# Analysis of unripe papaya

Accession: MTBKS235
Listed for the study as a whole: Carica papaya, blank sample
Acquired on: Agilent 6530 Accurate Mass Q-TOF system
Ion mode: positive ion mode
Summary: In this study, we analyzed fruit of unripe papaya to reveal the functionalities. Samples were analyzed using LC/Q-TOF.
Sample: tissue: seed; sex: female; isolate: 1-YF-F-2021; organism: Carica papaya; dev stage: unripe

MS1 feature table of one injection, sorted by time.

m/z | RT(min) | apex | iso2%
420.315 | 31.72 | 1.4e3 | -
228.195 | 31.73 | 2.1e3 | -
237.114 | 31.73 | 1.6e3 | -
396.327 | 31.73 | 1.2e3 | -
332.326 | 31.73 | 1.2e3 | -
151.034 | 31.74 | 1.4e3 | -
310.202 | 31.74 | 1.5e3 | -
237.111 | 31.75 | 1.5e3 | -
240.131 | 31.75 | 1.2e3 | -
324.219 | 31.76 | 1.3e3 | -
130.050 | 31.77 | 1.3e3 | -
335.215 | 31.77 | 1.2e3 | -
427.311 | 31.79 | 1.6e3 | -
522.245 | 31.80 | 1.6e3 | -
117.091 | 31.80 | 1.4e3 | -
130.052 | 31.82 | 1.2e3 | -
449.326 | 31.83 | 1.3e3 | -
344.276 | 31.85 | 1.4e3 | -
59.056 | 31.87 | 1.4e3 | -
270.169 | 31.88 | 1.4e3 | -
420.315 | 31.90 | 1.7e3 | -
228.194 | 31.91 | 2.2e3 | -
427.310 | 31.91 | 1.2e3 | -
344.154 | 31.92 | 1.9e3 | -
107.070 | 31.92 | 1.5e3 | -
149.022 | 31.94 | 1.5e3 | -
391.280 | 31.94 | 1.3e3 | -
290.230 | 31.95 | 1.5e3 | -
207.170 | 31.95 | 1.4e3 | -
185.117 | 31.95 | 2.3e3 | -
427.317 | 31.95 | 1.2e3 | -
172.096 | 31.96 | 1.9e3 | -
129.054 | 31.97 | 1.5e3 | -
416.276 | 31.98 | 1.3e3 | -
353.209 | 31.99 | 2.1e3 | -
279.157 | 32.00 | 1.9e3 | -
471.369 | 32.01 | 1.3e3 | -
261.108 | 32.02 | 3.7e3 | -
172.096 | 32.02 | 1.9e3 | -
270.169 | 32.02 | 1.4e3 | -
284.327 | 32.04 | 1.2e3 | -
391.108 | 32.05 | 3.0e3 | -
299.079 | 32.05 | 2.0e3 | -
427.065 | 32.05 | 1.5e3 | -
207.032 | 32.05 | 1.3e3 | -
167.054 | 32.05 | 2.0e3 | -
420.152 | 32.06 | 3.3e3 | 31
149.040 | 32.06 | 2.4e3 | -
401.205 | 32.06 | 1.4e3 | -
107.069 | 32.06 | 1.3e3 | -
396.328 | 32.06 | 1.2e3 | -
223.062 | 32.06 | 3.4e3 | -
355.068 | 32.06 | 1.9e3 | -
297.237 | 32.06 | 1.4e3 | -
281.049 | 32.07 | 1.9e3 | -
375.197 | 32.07 | 1.6e3 | -
411.093 | 32.07 | 1.4e3 | -
381.108 | 32.08 | 1.7e3 | -
304.296 | 32.08 | 1.2e3 | -
228.198 | 32.08 | 1.6e3 | -
149.033 | 32.10 | 1.6e3 | -
273.186 | 32.11 | 1.2e3 | -
427.316 | 32.11 | 1.2e3 | -
228.194 | 32.12 | 1.9e3 | -
240.132 | 32.12 | 1.2e3 | -
405.305 | 32.14 | 1.2e3 | -
117.091 | 32.16 | 1.3e3 | -
374.192 | 32.17 | 1.7e3 | -
269.243 | 32.18 | 1.2e3 | -
130.157 | 32.19 | 1.2e3 | -
172.097 | 32.21 | 1.9e3 | -
261.109 | 32.22 | 3.7e3 | -
107.070 | 32.22 | 1.7e3 | -
405.295 | 32.25 | 1.3e3 | -
164.078 | 32.26 | 1.2e3 | -
361.219 | 32.26 | 3.2e3 | -
392.265 | 32.26 | 1.7e3 | -
383.204 | 32.26 | 1.6e3 | -
378.245 | 32.26 | 1.4e3 | -
284.330 | 32.27 | 1.6e3 | -
240.132 | 32.28 | 1.3e3 | -
244.189 | 32.29 | 1.2e3 | -
130.050 | 32.29 | 1.5e3 | -
207.162 | 32.29 | 1.3e3 | -
164.076 | 32.29 | 1.2e3 | -
507.367 | 32.30 | 1.4e3 | -
297.239 | 32.31 | 1.9e3 | -
468.386 | 32.31 | 1.3e3 | -
228.195 | 32.32 | 2.5e3 | -
505.217 | 32.32 | 1.7e3 | -
563.272 | 32.32 | 1.6e3 | -
130.158 | 32.32 | 1.4e3 | -
279.223 | 32.33 | 1.2e3 | -
536.262 | 32.33 | 1.3e3 | -
391.282 | 32.36 | 1.8e3 | -
405.300 | 32.36 | 1.3e3 | -
485.359 | 32.36 | 1.2e3 | -
130.157 | 32.37 | 1.5e3 | -
118.086 | 32.37 | 1.2e3 | -
270.167 | 32.38 | 1.4e3 | -
107.070 | 32.41 | 1.2e3 | -
485.355 | 32.44 | 1.6e3 | -
304.295 | 32.44 | 1.3e3 | -
427.312 | 32.45 | 1.3e3 | -
449.326 | 32.46 | 1.4e3 | -
57.070 | 32.47 | 2.7e3 | -
279.286 | 32.48 | 2.7e3 | -
405.295 | 32.48 | 1.4e3 | -
297.240 | 32.48 | 3.6e3 | -
59.057 | 32.48 | 1.6e3 | -
223.096 | 32.48 | 1.3e3 | -
281.162 | 32.48 | 1.9e3 | -
130.052 | 32.48 | 1.3e3 | -
226.096 | 32.50 | 3.2e3 | -
278.248 | 32.50 | 1.8e3 | -
281.166 | 32.50 | 1.5e3 | -
230.245 | 32.50 | 1.3e3 | -
274.186 | 32.51 | 2.4e3 | -
368.420 | 32.51 | 1.2e3 | -
424.358 | 32.53 | 1.6e3 | -
463.341 | 32.55 | 1.9e3 | -
107.072 | 32.55 | 1.2e3 | -
172.096 | 32.55 | 1.8e3 | -
284.328 | 32.56 | 1.3e3 | -
427.308 | 32.56 | 1.2e3 | -
158.151 | 32.57 | 1.3e3 | -
424.359 | 32.58 | 1.3e3 | -
207.091 | 32.60 | 1.3e3 | -
337.209 | 32.60 | 1.2e3 | -
679.316 | 32.60 | 1.4e3 | -
579.287 | 32.60 | 1.2e3 | -
59.059 | 32.61 | 2.3e3 | -
121.030 | 32.62 | 3.0e3 | -
452.318 | 32.64 | 2.0e3 | -
441.324 | 32.65 | 2.1e3 | -
368.423 | 32.67 | 1.2e3 | -
130.159 | 32.67 | 1.2e3 | -
207.161 | 32.68 | 1.2e3 | -
193.142 | 32.68 | 1.2e3 | -
321.164 | 32.72 | 2.8e3 | -
452.317 | 32.73 | 1.7e3 | -
343.154 | 32.76 | 1.2e3 | -
380.333 | 32.76 | 1.2e3 | -
172.096 | 32.77 | 1.9e3 | -
405.298 | 32.78 | 1.3e3 | -
420.315 | 32.82 | 2.1e3 | -
273.187 | 32.82 | 1.4e3 | -
112.086 | 32.83 | 1.3e3 | -
270.172 | 32.85 | 1.5e3 | -
401.378 | 32.86 | 1.5e3 | -
207.162 | 32.87 | 1.3e3 | -
360.358 | 32.89 | 3.8e3 | -
368.422 | 32.89 | 1.7e3 | -
117.092 | 32.89 | 1.2e3 | -
556.449 | 32.91 | 1.5e3 | -
722.340 | 32.92 | 1.3e3 | -
420.318 | 32.92 | 2.4e3 | -
475.296 | 32.93 | 3.3e3 | -
493.335 | 32.93 | 1.5e3 | -
130.049 | 32.94 | 1.4e3 | -
240.130 | 32.94 | 1.3e3 | -
506.340 | 32.95 | 1.2e3 | -
492.322 | 32.95 | 2.6e3 | -
205.138 | 32.95 | 1.4e3 | -
506.334 | 32.95 | 1.3e3 | -
722.335 | 32.96 | 1.9e3 | -
459.324 | 32.96 | 1.2e3 | -
432.309 | 32.97 | 1.9e3 | -
337.213 | 32.97 | 3.0e3 | -
240.133 | 32.99 | 1.3e3 | -
144.980 | 32.99 | 1.2e3 | -
207.166 | 33.00 | 1.4e3 | -
230.245 | 33.00 | 1.3e3 | -
732.540 | 33.00 | 1.5e3 | -
441.315 | 33.02 | 1.2e3 | -
353.265 | 33.02 | 1.4e3 | -
130.050 | 33.03 | 1.6e3 | -
59.056 | 33.04 | 1.8e3 | -
205.141 | 33.04 | 1.2e3 | -
228.195 | 33.05 | 2.6e3 | -
244.189 | 33.07 | 1.4e3 | -
270.169 | 33.07 | 1.6e3 | -
207.161 | 33.07 | 1.4e3 | -
368.419 | 33.08 | 1.5e3 | -
193.143 | 33.09 | 1.3e3 | -
59.055 | 33.11 | 1.3e3 | -
452.321 | 33.13 | 1.9e3 | -
405.297 | 33.14 | 2.0e3 | -
270.168 | 33.14 | 1.5e3 | -
471.336 | 33.15 | 1.2e3 | -
688.513 | 33.15 | 2.4e3 | -
172.096 | 33.16 | 2.2e3 | -
205.138 | 33.16 | 1.2e3 | -
172.130 | 33.17 | 1.5e3 | -
452.320 | 33.18 | 2.1e3 | -
107.070 | 33.18 | 1.6e3 | -
427.312 | 33.20 | 1.3e3 | -
228.194 | 33.20 | 2.4e3 | -
270.170 | 33.21 | 1.3e3 | -
172.129 | 33.21 | 1.8e3 | -
